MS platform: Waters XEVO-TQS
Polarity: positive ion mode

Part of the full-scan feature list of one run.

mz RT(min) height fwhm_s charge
166.090 2.09 1.2e6 11 -
165.001 2.11 5.3e6 29 -
165.129 2.11 5.3e6 39 -
164.681 2.11 5.1e6 40 -
141.947 2.11 4.5e6 34 -
101.088 2.11 3.9e6 22 -
90.841 2.11 2.0e6 12 -
165.770 2.11 2.0e6 6 -
166.154 2.11 1.9e6 10 -
136.888 2.11 1.8e6 10 -
159.302 2.11 1.7e6 9 -
143.932 2.11 1.2e6 14 -
142.011 2.12 5.2e6 18 -
164.873 2.12 5.1e6 36 -
142.075 2.12 5.0e6 27 -
119.340 2.12 4.9e6 29 -
165.065 2.12 4.4e6 22 -
142.139 2.12 3.9e6 38 -
123.695 2.12 3.5e6 31 -
101.152 2.12 3.3e6 18 -
136.824 2.12 2.2e6 36 -
195.804 2.12 1.9e6 7 -
59.459 2.12 1.7e6 29 -
124.912 2.12 1.2e6 8 -
164.937 2.14 5.5e6 24 -
141.883 2.14 5.1e6 28 -
164.809 2.14 4.9e6 30 -
100.896 2.14 3.3e6 28 -
137.080 2.14 3.3e6 6 -
164.553 2.14 3.2e6 36 -
157.573 2.14 2.6e6 98 -
121.198 2.14 2.4e6 11 -
196.764 2.14 2.3e6 38 -
105.123 2.14 2.0e6 8 -
182.996 2.14 2.0e6 21 -
154.563 2.14 1.8e6 14 -
94.748 2.14 1.8e6 8 -
278.538 2.14 1.5e6 13 -
236.915 2.14 1.4e6 8 -
71.628 2.14 1.1e6 8 -
123.503 2.16 2.2e6 12 -
100.512 2.16 2.0e6 5 -
279.498 2.16 1.9e6 22 -
81.171 2.16 1.6e6 9 -
97.822 2.16 1.3e6 11 -
142.203 2.17 4.5e6 26 -
117.355 2.17 4.5e6 48 -
183.060 2.17 1.9e6 24 -
199.070 2.17 1.9e6 24 -
144.252 2.17 1.6e6 23 -
80.850 2.17 1.5e6 9 -
140.730 2.17 1.3e6 11 -
119.917 2.17 1.3e6 7 -
177.553 2.17 1.2e6 8 -
123.951 2.19 3.4e6 23 -
124.272 2.19 3.3e6 32 -
124.015 2.19 3.1e6 22 -
83.156 2.19 2.4e6 9 -
123.567 2.19 2.1e6 22 -
110.759 2.19 2.0e6 12 -
110.631 2.19 1.9e6 11 -
153.410 2.19 1.9e6 28 -
72.268 2.19 1.7e6 7 -
159.046 2.19 1.6e6 7 -
82.772 2.19 1.5e6 7 -
237.235 2.19 1.4e6 13 -
178.962 2.19 1.4e6 28 -
164.745 2.21 5.0e6 34 -
118.636 2.21 4.4e6 40 -
100.640 2.21 3.6e6 14 -
124.079 2.21 3.1e6 43 -
142.395 2.21 2.6e6 39 -
83.668 2.21 1.6e6 17 -
184.085 2.21 1.4e6 10 -
199.134 2.21 1.4e6 9 -
141.691 2.22 4.3e6 33 -
160.647 2.22 1.8e6 26 -
149.312 2.22 1.7e6 27 -
104.867 2.22 1.7e6 7 -
181.395 2.22 1.5e6 17 -
164.489 2.22 1.5e6 15 -
100.064 2.22 1.4e6 10 -
60.740 2.22 1.2e6 4 -
164.617 2.24 4.1e6 42 -
183.188 2.24 2.2e6 28 -
101.344 2.24 2.1e6 25 -
100.576 2.24 2.0e6 30 -
183.252 2.24 2.0e6 10 -
182.932 2.24 1.8e6 14 -
141.114 2.24 1.7e6 7 -
140.666 2.24 1.4e6 6 -
141.819 2.26 4.2e6 24 -
182.868 2.26 2.9e6 6 -
161.095 2.26 2.5e6 59 -
161.031 2.26 2.3e6 27 -
60.996 2.26 1.9e6 9 -
56.257 2.26 1.8e6 8 -
73.998 2.26 1.6e6 10 -
196.636 2.26 1.6e6 14 -
125.040 2.26 1.3e6 11 -
142.267 2.27 3.3e6 48 -
111.335 2.27 2.5e6 62 -
55.809 2.27 2.4e6 56 -
83.860 2.27 2.0e6 4 -
72.076 2.27 2.0e6 25 -
148.863 2.27 2.0e6 49 -
120.813 2.27 1.9e6 9 -
90.905 2.27 1.5e6 9 -
123.759 2.29 2.7e6 40 -
173.775 2.29 2.3e6 8 -
129.971 2.29 1.9e6 24 -
166.026 2.29 1.9e6 7 -
159.174 2.29 1.9e6 17 -
178.898 2.29 1.7e6 13 -
103.586 2.29 1.7e6 7 -
182.548 2.29 1.6e6 8 -
74.062 2.29 1.6e6 8 -
74.126 2.29 1.6e6 15 -
177.489 2.29 1.4e6 6 -
199.198 2.29 1.3e6 8 -
149.055 2.31 1.9e6 8 -
95.324 2.31 1.7e6 9 -
98.014 2.31 1.7e6 20 -
182.804 2.31 1.6e6 28 -
179.026 2.31 1.6e6 8 -
94.748 2.31 1.4e6 5 -
141.499 2.32 2.3e6 55 -
137.144 2.32 2.0e6 13 -
111.399 2.32 1.7e6 6 -
183.381 2.32 1.5e6 9 -
165.258 2.34 5.1e6 30 -
124.208 2.34 3.9e6 13 -
160.711 2.34 2.7e6 18 -
203.040 2.34 2.2e6 10 -
279.626 2.34 1.7e6 19 -
183.316 2.34 1.5e6 19 -
58.370 2.34 1.4e6 7 -
153.154 2.36 3.0e6 25 -
153.090 2.36 2.8e6 101 -
121.262 2.36 2.4e6 11 -
160.134 2.36 2.0e6 15 -
219.498 2.36 1.7e6 6 -
110.759 2.36 1.5e6 8 -
100.128 2.36 1.5e6 8 -
116.010 2.37 2.2e6 15 -
179.282 2.37 1.9e6 10 -
158.726 2.37 1.9e6 23 -
174.543 2.37 1.7e6 9 -
105.123 2.37 1.7e6 7 -
143.100 2.37 1.3e6 7 -
124.144 2.39 3.7e6 35 -
95.004 2.39 1.9e6 29 -
99.935 2.39 1.8e6 16 -
182.740 2.39 1.8e6 7 -
72.140 2.39 1.7e6 16 -
136.055 2.39 1.1e6 9 -
155.139 2.41 3.6e6 18 -
197.021 2.41 2.4e6 101 -
159.110 2.41 2.4e6 18 -
159.046 2.41 2.3e6 6 -
115.754 2.41 2.1e6 31 -
159.750 2.41 1.8e6 9 -
60.804 2.41 1.8e6 7 -
198.942 2.41 1.5e6 12 -
144.188 2.41 1.4e6 8 -
218.665 2.41 1.3e6 7 -
94.940 2.41 1.2e6 11 -
236.147 2.42 4.8e6 8 -
152.578 2.42 2.2e6 16 -
148.927 2.42 1.9e6 6 -
136.824 2.42 1.8e6 33 -
199.134 2.42 1.5e6 7 -
97.694 2.42 1.3e6 8 -
94.620 2.42 1.2e6 15 -
73.934 2.44 2.1e6 6 -
129.907 2.44 1.9e6 10 -
143.804 2.44 1.8e6 13 -
84.309 2.44 1.8e6 18 -
130.163 2.44 1.7e6 27 -
196.060 2.44 1.7e6 7 -
60.932 2.44 1.5e6 15 -
56.577 2.46 3.6e6 18 -
95.196 2.46 2.5e6 6 -
123.567 2.46 2.0e6 15 -
129.843 2.46 1.9e6 17 -
91.097 2.46 1.8e6 10 -
166.090 2.46 1.6e6 6 -
81.042 2.46 1.5e6 7 -
173.839 2.46 1.5e6 10 -
116.330 2.46 1.4e6 12 -
235.763 2.47 2.9e6 20 -
158.405 2.47 2.5e6 86 -
161.351 2.47 2.4e6 15 -
83.860 2.47 2.3e6 27 -
116.202 2.47 2.2e6 28 -
178.834 2.47 2.1e6 6 -
161.223 2.47 1.9e6 8 -
104.803 2.47 1.9e6 11 -
71.948 2.47 1.8e6 5 -
73.805 2.47 1.7e6 11 -
